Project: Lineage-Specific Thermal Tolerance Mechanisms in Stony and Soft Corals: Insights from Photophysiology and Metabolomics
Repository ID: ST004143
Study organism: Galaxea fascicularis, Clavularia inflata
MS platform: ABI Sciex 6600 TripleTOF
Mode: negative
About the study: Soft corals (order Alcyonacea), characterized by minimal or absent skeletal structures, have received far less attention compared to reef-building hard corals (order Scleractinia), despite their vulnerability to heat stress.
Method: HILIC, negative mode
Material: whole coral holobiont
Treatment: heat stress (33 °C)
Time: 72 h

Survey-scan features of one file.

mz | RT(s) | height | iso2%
233.9232 | 582 | 2.6e3 | -
196.9036 | 582 | 2.5e3 | -
232.9235 | 583 | 1.9e4 | -
313.9289 | 583 | 3.9e3 | -
234.9204 | 583 | 2.8e3 | -
292.8901 | 584 | 1.1e4 | -
293.8895 | 584 | 1.8e3 | -
286.9114 | 585 | 2.7e3 | -
274.8805 | 585 | 2.7e3 | -
208.9338 | 586 | 3.2e3 | -
196.9933 | 586 | 3.6e3 | -
256.9604 | 587 | 1.7e3 | -
338.8957 | 588 | 3.7e3 | -
396.8627 | 590 | 4.1e3 | -
562.8698 | 590 | 1.8e3 | -
380.8605 | 593 | 1.7e3 | -
194.9052 | 593 | 2.5e4 | -
335.9005 | 593 | 4.3e3 | -
195.9050 | 594 | 4.6e3 | -
560.8718 | 594 | 4.3e3 | -
272.8820 | 594 | 1.0e4 | -
300.9671 | 595 | 3.6e3 | -
318.8862 | 595 | 2.7e3 | -
336.8968 | 596 | 1.8e4 | -
358.8787 | 599 | 4.4e3 | -
440.8699 | 601 | 3.7e3 | -
259.9182 | 603 | 2.4e3 | -
439.8721 | 605 | 1.9e3 | -
562.8666 | 606 | 2.1e3 | -
338.9286 | 613 | 2.9e3 | -
132.8671 | 615 | 1.7e3 | -
484.8762 | 615 | 1.9e3 | -
134.8645 | 615 | 1.8e3 | -
439.8721 | 615 | 1.7e3 | -
421.8724 | 616 | 2.0e3 | -
258.9201 | 619 | 1.7e4 | -
339.9256 | 619 | 1.6e4 | 14
257.9244 | 619 | 4.6e3 | -
380.9037 | 619 | 4.4e3 | -
338.9289 | 619 | 4.1e3 | -
343.8971 | 619 | 3.8e3 | -
357.9367 | 619 | 3.3e3 | -
259.9203 | 619 | 3.3e3 | -
318.8878 | 619 | 2.4e3 | -
330.9175 | 619 | 2.2e3 | 47
276.9310 | 619 | 2.2e3 | -
362.8936 | 619 | 2.1e3 | -
379.9069 | 619 | 2.1e3 | -
465.8787 | 619 | 2.0e3 | -
312.9074 | 619 | 1.9e3 | -
281.2472 | 619 | 1.9e3 | -
421.8731 | 619 | 1.8e3 | -
260.9181 | 621 | 2.2e3 | -
280.9015 | 624 | 2.5e3 | -
249.7573 | 624 | 4.5e3 | -
239.0614 | 626 | 1.7e3 | -
428.8714 | 626 | 1.8e3 | -
198.9533 | 630 | 2.2e3 | -
440.8663 | 635 | 1.7e3 | -
96.9601 | 635 | 3.7e3 | -
188.9385 | 637 | 2.1e3 | -
60.9932 | 638 | 1.3e4 | -
249.7261 | 640 | 2.5e3 | -
318.8877 | 641 | 1.8e3 | -
96.9603 | 655 | 3.7e3 | -
293.1756 | 661 | 2.3e3 | -
316.8890 | 668 | 5.6e3 | -
239.0616 | 669 | 2.0e3 | -
305.8174 | 678 | 2.5e3 | -
249.7583 | 679 | 1.8e3 | -
239.0624 | 683 | 1.9e3 | -
304.8105 | 688 | 1.8e3 | -
239.0619 | 690 | 2.4e3 | -
227.2007 | 691 | 2.6e3 | -
401.8962 | 700 | 2.0e3 | -
96.9598 | 701 | 6.4e3 | -
401.8983 | 704 | 1.9e3 | -
316.9177 | 705 | 1.9e3 | -
223.0274 | 708 | 3.2e3 | -
